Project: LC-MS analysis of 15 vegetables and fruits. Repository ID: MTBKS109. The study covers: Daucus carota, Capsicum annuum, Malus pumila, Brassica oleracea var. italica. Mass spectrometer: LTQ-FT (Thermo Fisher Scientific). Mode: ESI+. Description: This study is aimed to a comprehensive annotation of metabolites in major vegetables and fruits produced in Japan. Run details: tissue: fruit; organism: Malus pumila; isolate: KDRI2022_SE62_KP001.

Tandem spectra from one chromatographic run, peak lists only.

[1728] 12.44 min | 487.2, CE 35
324.8 100
288.9 71
469.2 33
431.4 31
219.4 27
365.8 24
440.9 18
290.2 17
187.2 14
180.1 13
397.2 11
239.1 5

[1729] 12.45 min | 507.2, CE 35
296.2 100
345.0 77
256.2 66
257.5 42
324.8 41
269.8 19
489.7 18
310.3 16
478.8 16
477.2 16
240.1 15
449.2 13
282.1 10
254.0 10
284.5 10
283.3 9
477.9 9
297.2 8
326.1 8
312.6 7
225.1 6
403.1 6
242.5 5
268.5 4
429.6 3
311.6 3

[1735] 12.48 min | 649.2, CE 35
325.0 100
288.8 26
271.1 12
486.7 6
258.8 5
223.0 5
252.9 4
241.1 3
307.2 2

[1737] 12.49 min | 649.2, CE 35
324.9 100
288.9 19
271.1 8
486.5 6
223.0 6
288.2 4
258.7 3
253.1 3
241.1 2

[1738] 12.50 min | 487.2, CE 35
325.0 100
289.1 68
313.4 29
375.2 28
439.0 14
161.0 12
240.9 8
210.7 8
307.4 7
459.5 7
305.2 5
147.1 4
431.2 4
429.2 4
396.9 3
163.9 2

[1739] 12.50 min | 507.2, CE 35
256.3 100
296.4 89
506.8 77
345.1 76
297.4 69
284.5 52
282.4 41
294.5 34
324.8 20
310.7 14
257.6 10
461.6 10
242.3 9
312.2 7
362.8 7
425.7 6
240.4 5
177.2 4
238.9 4
311.3 4
225.3 3
354.1 3
327.2 2

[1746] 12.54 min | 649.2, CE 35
325.0 100
289.0 17
271.0 11
486.7 8
288.3 7
223.0 4
253.0 4
258.9 4
241.1 2

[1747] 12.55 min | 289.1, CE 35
271.0 100
253.0 54
126.9 30
144.9 15
225.0 13
163.0 11
222.9 10
211.0 9
243.0 8
241.2 8
261.1 7
108.8 6
165.1 6
235.0 6
98.8 6
195.0 5
151.1 5
183.0 4
96.8 4
193.1 4
139.0 4
199.0 4
171.0 3
169.1 3
117.0 3
201.0 3
84.8 3
229.0 3
189.0 3
110.9 3
128.9 3
181.0 3
196.9 2
207.1 2
107.0 2
149.0 2

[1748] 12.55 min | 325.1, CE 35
290.9 100
273.0 35
290.3 23
288.8 22
260.7 14
254.9 12
309.1 12
271.0 9
162.9 9
165.0 9
146.9 6
183.0 4
126.8 4
225.0 4
258.9 3
144.9 3
258.3 3
249.0 3
223.1 3
253.0 3
245.1 2
132.9 2
145.8 2
129.1 2
216.8 2
250.9 2

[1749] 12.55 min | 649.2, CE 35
489.2 100
327.2 40
325.0 27
326.2 14
363.2 6
367.5 4
369.6 3
452.7 3
268.0 3
253.2 3
621.5 3
310.8 3
307.3 3
289.5 3
508.1 3
246.8 3
341.3 2
253.9 2
561.3 2
440.2 2

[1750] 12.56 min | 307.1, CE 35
289.0 100
271.1 42
199.0 42
128.8 20
277.1 20
229.2 17
94.9 16
242.9 13
259.1 10
183.1 10
261.1 9
162.8 9
247.3 9
100.7 8
211.1 7
307.4 6
117.0 6
240.8 5
139.0 4
169.1 4
127.1 4
153.3 3

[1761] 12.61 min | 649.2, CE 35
489.2 100
326.9 54
324.8 22
490.2 20
289.0 12
611.2 7
334.5 6
525.2 6
200.0 6
459.4 5
490.8 5
325.7 5
367.5 5
290.4 5
336.1 4
621.1 4
622.1 3
273.0 3
225.4 3
633.1 2
260.8 2
391.3 2

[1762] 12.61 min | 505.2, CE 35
282.5 100
326.1 58
405.3 30
307.5 30
207.1 26
491.3 22
487.2 19
342.3 15
488.0 14
325.2 14
476.5 14
254.9 13
312.1 13
335.5 12
309.6 11
446.9 9
458.9 8
283.5 5

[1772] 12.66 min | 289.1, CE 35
271.1 100
253.0 45
126.9 29
144.9 20
211.1 13
223.0 12
162.9 10
225.0 8
241.0 8
235.0 7
207.1 7
181.0 7
261.0 7
108.9 7
97.0 7
164.9 6
229.0 6
199.0 6
243.1 5
217.1 5
280.3 4
193.1 4
187.1 4
98.9 4
147.0 4
116.8 4
205.1 3
111.0 3
183.1 3
153.0 3
212.9 2
170.7 2
194.7 2

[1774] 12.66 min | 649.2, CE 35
489.2 100
326.6 35
325.0 20
288.6 13
327.4 12
632.6 12
621.5 7
272.2 5
367.5 5
363.1 4
383.5 4
254.9 4
525.4 3
243.2 2
339.1 2

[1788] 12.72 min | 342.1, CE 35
324.9 100
288.8 42
271.0 10
180.0 10
258.8 5
162.9 4
306.9 4
144.8 2

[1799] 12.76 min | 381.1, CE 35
218.9 100
308.3 32
291.1 23
200.9 16
363.3 14
290.3 10
362.4 6
321.3 5
271.1 4
285.2 4
251.9 3

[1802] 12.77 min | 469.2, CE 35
325.0 100
307.0 17
451.0 9
303.3 7
145.1 6
325.8 6
337.1 5
244.3 5
289.1 5
391.6 5
439.1 4
288.5 4
224.3 3
258.7 3
270.6 3
379.2 3
162.9 2
199.2 2
363.9 2
353.0 2
243.1 2

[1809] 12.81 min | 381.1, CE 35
219.0 100
201.0 42
290.8 42
309.3 15
133.1 12
346.2 10
319.3 9
363.2 7
289.7 5
302.4 5
344.9 3
235.2 3
336.9 2

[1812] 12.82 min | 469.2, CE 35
325.0 100
337.2 47
289.0 28
414.9 14
450.7 9
353.2 8
433.0 7
289.9 5
377.5 5
452.3 5
372.8 5
175.1 4
307.0 4
235.2 4
223.3 4
416.3 3
271.3 3
427.5 2

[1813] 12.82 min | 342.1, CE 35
324.9 100
289.0 43
180.0 13
271.1 9
258.8 6
162.9 6
288.2 4
307.1 4
253.0 3
144.9 2

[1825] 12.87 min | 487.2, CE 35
325.2 100
289.1 84
397.0 76
211.0 74
379.1 50
306.9 37
400.1 34
344.3 33
391.1 19
429.3 19
272.2 16

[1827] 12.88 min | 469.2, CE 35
337.2 100
324.8 42
353.3 29
451.2 26
409.0 20
405.5 18
270.1 17
288.7 14
372.5 12
222.8 12
433.1 12
169.3 10
371.0 3
264.0 3

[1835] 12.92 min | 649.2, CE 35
325.0 100
289.0 26
486.4 16
271.0 12
259.0 9
253.2 5
223.1 5
487.3 4
241.2 3
451.5 3
631.0 3
307.1 3
434.1 3
514.2 2
305.5 2
217.0 2

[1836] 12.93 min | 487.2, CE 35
325.0 100
396.7 30
469.4 20
442.4 20
270.8 19
348.9 12
235.2 12
170.8 7
229.0 6
220.2 4
145.1 4

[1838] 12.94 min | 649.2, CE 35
383.3 100
504.3 92
489.0 80
399.3 47
583.4 32
200.9 25
631.7 9

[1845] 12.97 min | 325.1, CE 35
289.9 100
272.0 36
269.2 22
289.3 20
308.0 13
259.5 12
163.9 11
254.0 10
146.0 10
162.7 10
144.9 9
260.1 7
270.1 6
126.9 4
127.9 4
230.0 3
248.1 3
268.2 3
241.9 3
218.1 2
211.0 2

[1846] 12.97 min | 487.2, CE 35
325.1 100
459.6 65
324.5 54
289.2 39
333.3 28
445.9 23
431.0 22
192.8 13
271.1 13
468.5 11
375.3 9
240.9 5

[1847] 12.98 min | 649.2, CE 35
632.5 100
569.1 91
633.6 78
369.1 28
272.2 26
370.3 19
325.2 16

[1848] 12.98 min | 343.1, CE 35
325.9 100
325.0 81
289.9 47
180.1 23
163.9 9
272.0 9
279.4 9
259.5 9
277.3 7
230.9 7
162.9 7
287.0 5
235.1 5
299.1 5
200.0 4
181.1 4
189.2 4
171.0 4
127.9 3
254.0 3
248.0 3
110.0 3
201.3 3
296.9 2
144.9 2
